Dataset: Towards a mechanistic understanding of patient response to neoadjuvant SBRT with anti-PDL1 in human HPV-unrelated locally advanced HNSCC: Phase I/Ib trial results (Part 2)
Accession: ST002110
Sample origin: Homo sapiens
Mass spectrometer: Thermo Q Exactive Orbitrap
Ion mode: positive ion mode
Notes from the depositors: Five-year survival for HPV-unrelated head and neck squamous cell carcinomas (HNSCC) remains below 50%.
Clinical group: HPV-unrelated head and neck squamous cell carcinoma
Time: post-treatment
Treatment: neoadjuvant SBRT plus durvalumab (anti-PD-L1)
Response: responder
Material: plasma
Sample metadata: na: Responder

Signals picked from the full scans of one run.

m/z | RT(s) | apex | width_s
228.232 | 208 | 3.1e3 | 24
522.596 | 208 | 3.0e3 | 7
375.214 | 208 | 2.8e3 | 6
770.601 | 208 | 2.7e3 | 25
550.628 | 208 | 2.5e3 | 11
595.492 | 208 | 2.5e3 | 3
482.404 | 208 | 2.0e3 | 4
178.159 | 208 | 1.9e3 | 10
144.837 | 208 | 1.7e3 | 5
115.095 | 208 | 1.7e3 | 5
183.020 | 208 | 1.6e3 | 9
551.631 | 208 | 1.6e3 | 5
234.040 | 208 | 1.3e3 | 3
482.845 | 208 | 1.3e3 | 4
638.336 | 208 | 6.4e4 | 3
666.368 | 208 | 4.2e4 | 3
621.310 | 208 | 3.4e4 | 2
369.351 | 208 | 3.3e4 | 5
643.292 | 208 | 3.3e4 | 2
171.100 | 208 | 3.0e4 | 32
724.258 | 208 | 2.9e4 | 2
104.107 | 208 | 2.8e4 | 2
304.300 | 208 | 1.8e4 | 12
768.589 | 208 | 9.4e3 | 4
659.265 | 208 | 7.4e3 | 2
680.346 | 208 | 7.1e3 | 2
684.318 | 208 | 6.1e3 | 2
256.299 | 208 | 5.5e3 | 3
333.334 | 208 | 2.8e3 | 21
521.419 | 208 | 2.0e3 | 3
86.060 | 208 | 1.9e3 | 9
184.133 | 208 | 1.8e3 | 4
140.082 | 209 | 8.6e4 | 2
179.093 | 209 | 4.1e4 | 2
135.066 | 209 | 5.8e3 | 11
132.056 | 209 | 4.6e3 | 11
133.063 | 209 | 4.0e3 | 4
226.035 | 209 | 2.2e3 | 24
148.987 | 209 | 2.2e3 | 16
296.295 | 209 | 9.0e4 | 3
336.326 | 210 | 1.5e4 | 3
129.102 | 210 | 1.6e3 | 4
73.076 | 210 | 1.3e3 | 6
79.990 | 210 | 9.5e3 | 3
139.915 | 210 | 8.5e3 | 4
122.924 | 210 | 8.3e3 | 3
591.459 | 211 | 2.2e3 | 5
272.258 | 211 | 2.0e3 | 14
240.121 | 212 | 6.3e3 | 17
99.092 | 212 | 2.3e3 | 20
179.064 | 212 | 1.7e3 | 9
167.093 | 212 | 3.8e3 | 13
164.101 | 212 | 2.7e3 | 7
195.123 | 212 | 1.4e3 | 4
132.035 | 213 | 5.8e3 | 18
158.154 | 213 | 5.5e3 | 25
136.062 | 213 | 3.8e3 | 9
125.084 | 213 | 3.0e3 | 14
814.627 | 213 | 2.5e3 | 28
112.519 | 213 | 2.4e3 | 9
284.294 | 213 | 1.8e3 | 6
180.138 | 213 | 1.5e3 | 9
106.957 | 213 | 1.4e3 | 6
125.071 | 213 | 1.5e4 | 12
141.085 | 213 | 6.6e3 | 10
76.039 | 213 | 4.7e3 | 11
123.092 | 213 | 4.6e3 | 11
90.507 | 213 | 3.9e3 | 10
172.152 | 213 | 3.6e3 | 10
147.066 | 213 | 3.4e3 | 6
218.104 | 213 | 2.9e3 | 8
212.201 | 213 | 2.4e3 | 13
109.022 | 213 | 2.1e3 | 6
725.529 | 213 | 2.1e3 | 11
252.195 | 213 | 1.9e3 | 9
139.050 | 213 | 1.9e3 | 5
103.075 | 213 | 1.7e3 | 6
72.081 | 213 | 1.0e3 | 6
226.159 | 214 | 1.5e3 | 17
134.071 | 214 | 4.7e3 | 9
155.118 | 214 | 3.3e3 | 10
568.427 | 214 | 2.5e3 | 4
79.021 | 214 | 1.9e3 | 6
782.061 | 214 | 1.6e3 | 6
178.949 | 214 | 1.4e3 | 9
84.057 | 215 | 1.1e4 | 5
165.077 | 215 | 4.2e3 | 7
218.978 | 215 | 3.3e3 | 10
174.090 | 215 | 2.6e3 | 9
86.060 | 215 | 1.8e3 | 4
152.047 | 216 | 3.5e3 | 3
770.565 | 216 | 3.3e3 | 9
199.015 | 216 | 2.9e3 | 15
182.018 | 216 | 1.9e3 | 10
438.379 | 216 | 1.7e3 | 3
741.527 | 216 | 1.7e3 | 5
81.045 | 216 | 1.9e5 | 3
113.071 | 216 | 1.2e5 | 3
140.082 | 216 | 1.1e5 | 3
99.055 | 216 | 7.6e4 | 2
100.063 | 216 | 7.3e4 | 3
85.040 | 216 | 4.7e4 | 3
179.093 | 216 | 4.2e4 | 4
163.098 | 216 | 3.9e4 | 4
95.060 | 216 | 3.8e4 | 7
98.071 | 216 | 3.3e4 | 3
71.060 | 216 | 2.9e4 | 2
72.068 | 216 | 2.2e4 | 4
136.087 | 216 | 2.2e4 | 8
124.051 | 216 | 1.4e4 | 7
68.050 | 216 | 1.4e4 | 6
120.056 | 216 | 1.2e4 | 4
152.082 | 216 | 1.2e4 | 4
72.044 | 216 | 1.2e4 | 8
96.056 | 216 | 1.2e4 | 3
117.066 | 216 | 1.1e4 | 3
110.071 | 216 | 1.1e4 | 7
137.082 | 216 | 1.0e4 | 4
149.082 | 216 | 1.0e4 | 5
108.056 | 216 | 8.8e3 | 7
135.079 | 216 | 7.5e3 | 9
107.060 | 216 | 7.5e3 | 7
98.047 | 216 | 6.9e3 | 4
109.076 | 216 | 6.8e3 | 5
121.063 | 216 | 6.1e3 | 4
75.055 | 216 | 5.6e3 | 8
175.098 | 216 | 5.5e3 | 7
160.074 | 216 | 5.2e3 | 6
159.077 | 216 | 5.0e3 | 5
153.090 | 216 | 4.8e3 | 7
150.066 | 216 | 4.6e3 | 5
123.055 | 216 | 4.4e3 | 6
188.093 | 216 | 4.4e3 | 8
87.055 | 216 | 4.2e3 | 15
131.082 | 216 | 3.9e3 | 3
97.063 | 216 | 3.7e3 | 5
94.052 | 216 | 3.7e3 | 7
112.087 | 216 | 3.2e3 | 3
202.109 | 216 | 2.9e3 | 9
191.092 | 216 | 2.3e3 | 4
177.113 | 216 | 2.2e3 | 5
151.098 | 216 | 2.1e3 | 4
126.103 | 216 | 1.8e3 | 6
137.116 | 216 | 1.3e3 | 5
195.993 | 217 | 2.2e3 | 8
184.112 | 217 | 1.9e3 | 10
132.102 | 217 | 1.8e3 | 5
791.539 | 217 | 1.8e3 | 4
254.190 | 217 | 1.3e3 | 5
610.184 | 217 | 2.0e4 | 8
611.184 | 217 | 1.3e4 | 7
215.983 | 217 | 1.3e4 | 11
617.475 | 217 | 9.2e3 | 3
732.553 | 217 | 8.6e3 | 10
595.492 | 217 | 5.9e3 | 3
729.590 | 217 | 5.7e3 | 8
862.624 | 217 | 5.2e3 | 6
213.983 | 217 | 5.1e3 | 6
172.956 | 217 | 4.8e3 | 8
884.606 | 217 | 4.1e3 | 5
814.687 | 217 | 3.6e3 | 9
612.520 | 217 | 3.4e3 | 3
176.953 | 217 | 3.4e3 | 10
792.550 | 217 | 2.8e3 | 8
268.263 | 217 | 2.8e3 | 9
790.623 | 217 | 2.7e3 | 12
773.588 | 217 | 2.4e3 | 5
676.546 | 217 | 2.3e3 | 6
774.541 | 217 | 2.0e3 | 8
273.167 | 217 | 1.9e3 | 4
838.629 | 217 | 1.7e3 | 5
185.988 | 217 | 1.7e3 | 9
79.042 | 217 | 1.5e3 | 5
536.165 | 218 | 3.1e4 | 5
557.094 | 218 | 1.6e4 | 5
217.979 | 218 | 8.5e3 | 9
85.076 | 218 | 7.2e3 | 6
724.526 | 218 | 4.8e3 | 13
112.021 | 218 | 3.9e3 | 10
110.522 | 218 | 2.8e3 | 7
753.558 | 218 | 2.3e3 | 3
93.057 | 218 | 2.2e3 | 8
799.668 | 218 | 2.2e3 | 9
183.020 | 218 | 1.9e3 | 6
746.568 | 218 | 1.9e3 | 10
836.669 | 218 | 1.8e3 | 5
207.124 | 218 | 1.8e3 | 6
818.567 | 218 | 1.8e3 | 5
188.978 | 218 | 1.8e3 | 6
230.140 | 218 | 1.7e3 | 10
483.327 | 218 | 1.7e3 | 8
122.924 | 218 | 7.6e3 | 4
139.915 | 219 | 1.3e4 | 4
281.164 | 219 | 1.3e4 | 40
79.990 | 219 | 1.1e4 | 3
112.896 | 219 | 5.0e3 | 4
740.521 | 219 | 3.3e3 | 10
375.214 | 219 | 2.5e3 | 8
744.587 | 219 | 2.4e3 | 31
763.595 | 219 | 2.4e3 | 19
751.544 | 219 | 2.3e3 | 9
689.559 | 219 | 2.2e3 | 5
787.662 | 219 | 2.2e3 | 9
548.360 | 219 | 2.1e3 | 9
526.377 | 219 | 1.9e3 | 4
792.587 | 219 | 1.8e3 | 10
783.068 | 219 | 1.7e3 | 3
631.804 | 219 | 1.6e3 | 7
167.999 | 219 | 1.6e3 | 10
355.281 | 220 | 1.6e3 | 4
125.084 | 220 | 2.3e3 | 10
604.311 | 220 | 1.9e3 | 6
834.654 | 220 | 1.9e3 | 5
167.101 | 220 | 1.5e3 | 5
88.068 | 221 | 7.9e3 | 8
106.001 | 221 | 4.5e3 | 8
838.509 | 221 | 9.2e3 | 6
866.539 | 221 | 6.9e3 | 6
359.240 | 221 | 5.8e3 | 11
772.525 | 221 | 3.7e3 | 7
618.478 | 221 | 3.6e3 | 4
890.538 | 221 | 3.1e3 | 3
841.527 | 221 | 3.1e3 | 5
569.341 | 221 | 2.5e3 | 11
794.060 | 221 | 2.4e3 | 6
770.509 | 221 | 2.0e3 | 4
745.558 | 221 | 1.4e3 | 6
82.945 | 222 | 1.0e5 | 5
886.509 | 222 | 4.3e3 | 6
819.571 | 222 | 2.3e3 | 6
181.930 | 222 | 1.1e4 | 5
130.095 | 222 | 3.3e3 | 15
585.270 | 223 | 4.0e4 | 3
198.862 | 223 | 1.4e4 | 5
163.001 | 223 | 9.6e3 | 6
584.262 | 223 | 4.3e3 | 3
607.252 | 223 | 4.2e3 | 3
299.138 | 223 | 3.9e3 | 3
164.998 | 223 | 3.2e3 | 7
629.234 | 223 | 9.8e3 | 3
600.280 | 223 | 4.2e3 | 5
258.818 | 223 | 3.7e3 | 3
247.166 | 224 | 5.9e4 | 4
121.966 | 224 | 2.6e4 | 4
185.115 | 224 | 1.6e4 | 6
208.891 | 224 | 1.6e4 | 4
118.122 | 224 | 1.4e4 | 4
179.933 | 224 | 1.3e4 | 5
306.819 | 224 | 1.3e4 | 3
130.159 | 224 | 1.2e4 | 3
262.180 | 224 | 1.1e4 | 2
123.964 | 224 | 1.1e4 | 3
258.980 | 224 | 9.8e3 | 5
220.865 | 224 | 9.0e3 | 3
116.143 | 224 | 8.5e3 | 3
308.816 | 224 | 8.3e3 | 3
256.820 | 224 | 7.3e3 | 5
278.824 | 224 | 6.8e3 | 3
173.078 | 224 | 6.6e3 | 8
248.056 | 224 | 6.5e3 | 3
276.878 | 224 | 6.4e3 | 3
200.859 | 224 | 6.3e3 | 4
342.868 | 224 | 6.3e3 | 3
242.847 | 224 | 5.8e3 | 3
266.849 | 224 | 5.5e3 | 2
223.884 | 224 | 4.7e3 | 3
127.087 | 224 | 4.4e3 | 3
225.881 | 224 | 3.6e3 | 3
120.102 | 224 | 3.2e3 | 11
115.087 | 224 | 3.1e3 | 11
224.865 | 224 | 2.9e3 | 3
862.509 | 224 | 2.9e3 | 9
155.154 | 224 | 2.8e3 | 10
144.113 | 224 | 2.7e3 | 6
99.092 | 224 | 2.1e3 | 3
179.064 | 224 | 2.0e3 | 3
102.128 | 224 | 4.5e5 | 3
80.948 | 224 | 4.1e5 | 6
90.977 | 224 | 3.6e5 | 3
74.096 | 224 | 3.1e5 | 5
103.955 | 224 | 3.1e5 | 3
89.068 | 224 | 2.0e5 | 7
158.964 | 224 | 1.5e5 | 3
88.112 | 224 | 1.4e5 | 3
82.945 | 224 | 1.3e5 | 3
69.045 | 224 | 1.3e5 | 3
121.974 | 224 | 1.3e5 | 6
132.003 | 224 | 1.2e5 | 4
226.951 | 224 | 1.2e5 | 3
153.139 | 224 | 1.1e5 | 3
216.923 | 224 | 9.4e4 | 3
107.967 | 224 | 6.2e4 | 2
150.128 | 224 | 5.8e4 | 3
86.096 | 224 | 4.8e4 | 3
96.922 | 224 | 4.5e4 | 3
148.935 | 224 | 4.2e4 | 3
203.933 | 224 | 3.9e4 | 4
138.906 | 224 | 3.8e4 | 5
162.907 | 224 | 3.6e4 | 3
122.096 | 224 | 3.3e4 | 3
218.920 | 224 | 2.9e4 | 3
236.998 | 224 | 2.7e4 | 6
148.993 | 224 | 2.5e4 | 4
206.894 | 224 | 2.4e4 | 4
140.904 | 224 | 2.2e4 | 5
231.928 | 224 | 2.0e4 | 4
88.076 | 224 | 2.0e4 | 5
136.112 | 224 | 1.8e4 | 3
242.925 | 224 | 1.7e4 | 2
194.118 | 224 | 1.7e4 | 3
196.865 | 224 | 1.6e4 | 5
98.919 | 224 | 1.5e4 | 3
232.896 | 224 | 1.4e4 | 3
150.932 | 224 | 1.4e4 | 3
165.925 | 224 | 1.4e4 | 3
184.889 | 224 | 1.3e4 | 3
190.902 | 224 | 1.3e4 | 3
294.939 | 224 | 1.1e4 | 2
176.143 | 224 | 1.1e4 | 3
199.990 | 224 | 1.1e4 | 3
165.113 | 224 | 1.0e4 | 3
106.039 | 224 | 9.4e3 | 2
174.938 | 224 | 9.3e3 | 2
110.071 | 224 | 8.7e3 | 3
108.081 | 224 | 8.7e3 | 2
274.881 | 224 | 8.5e3 | 4
848.537 | 224 | 8.3e3 | 2
111.092 | 224 | 8.0e3 | 4
137.096 | 224 | 7.7e3 | 2
90.091 | 224 | 7.7e3 | 3
354.285 | 224 | 7.7e3 | 4
243.941 | 224 | 7.5e3 | 3
123.941 | 224 | 7.4e3 | 3
112.896 | 224 | 7.3e3 | 2
182.154 | 224 | 6.7e3 | 2
250.177 | 224 | 6.5e3 | 5
160.996 | 224 | 6.4e3 | 3
65.019 | 224 | 6.3e3 | 5
362.926 | 224 | 6.2e3 | 3
230.894 | 224 | 6.1e3 | 3
352.897 | 224 | 6.0e3 | 3
116.082 | 224 | 5.9e3 | 3
171.185 | 224 | 5.9e3 | 3
141.102 | 224 | 5.7e3 | 3
135.003 | 224 | 5.5e3 | 4
233.110 | 224 | 5.3e3 | 8
171.943 | 224 | 5.2e3 | 4
135.066 | 224 | 5.2e3 | 3
163.907 | 224 | 4.7e3 | 3
222.862 | 224 | 4.5e3 | 2
233.913 | 224 | 4.4e3 | 3
142.123 | 224 | 4.3e3 | 3
222.868 | 224 | 4.2e3 | 3
234.894 | 224 | 4.2e3 | 2
248.860 | 224 | 4.1e3 | 4
258.889 | 224 | 4.1e3 | 2
189.962 | 224 | 4.0e3 | 3
766.536 | 224 | 3.9e3 | 5
178.881 | 224 | 3.6e3 | 2
560.501 | 224 | 3.6e3 | 5
876.569 | 224 | 3.5e3 | 4
192.138 | 224 | 3.5e3 | 3
264.852 | 224 | 3.4e3 | 3
334.837 | 224 | 3.4e3 | 2
137.948 | 224 | 3.3e3 | 3
538.519 | 224 | 3.3e3 | 5
164.143 | 224 | 3.3e3 | 3
318.845 | 224 | 3.2e3 | 2
244.960 | 224 | 3.2e3 | 3
174.128 | 224 | 3.1e3 | 5
125.107 | 224 | 3.1e3 | 3
78.031 | 224 | 3.0e3 | 6
87.092 | 224 | 3.0e3 | 6
98.096 | 224 | 2.9e3 | 3
210.978 | 224 | 2.9e3 | 2
261.892 | 224 | 2.8e3 | 4
791.539 | 224 | 2.6e3 | 5
210.888 | 224 | 2.4e3 | 3
783.515 | 224 | 2.4e3 | 11
281.842 | 224 | 2.1e3 | 3
908.508 | 224 | 2.1e3 | 4
304.299 | 225 | 9.1e4 | 2
230.248 | 225 | 8.8e4 | 2
804.551 | 225 | 3.2e4 | 3
173.201 | 225 | 2.1e4 | 2
194.154 | 225 | 1.5e4 | 3
94.065 | 225 | 1.1e4 | 2
184.170 | 225 | 1.1e4 | 2
778.535 | 225 | 8.7e3 | 3
227.154 | 225 | 8.6e3 | 2
79.990 | 225 | 8.6e3 | 5
128.143 | 225 | 8.3e3 | 2
226.216 | 225 | 7.7e3 | 2
850.553 | 225 | 5.1e3 | 2
148.112 | 225 | 3.9e3 | 3
896.537 | 225 | 3.2e3 | 3
129.102 | 225 | 2.7e3 | 3
781.616 | 225 | 2.4e3 | 5
780.551 | 225 | 1.2e5 | 3
100.112 | 225 | 9.3e4 | 2
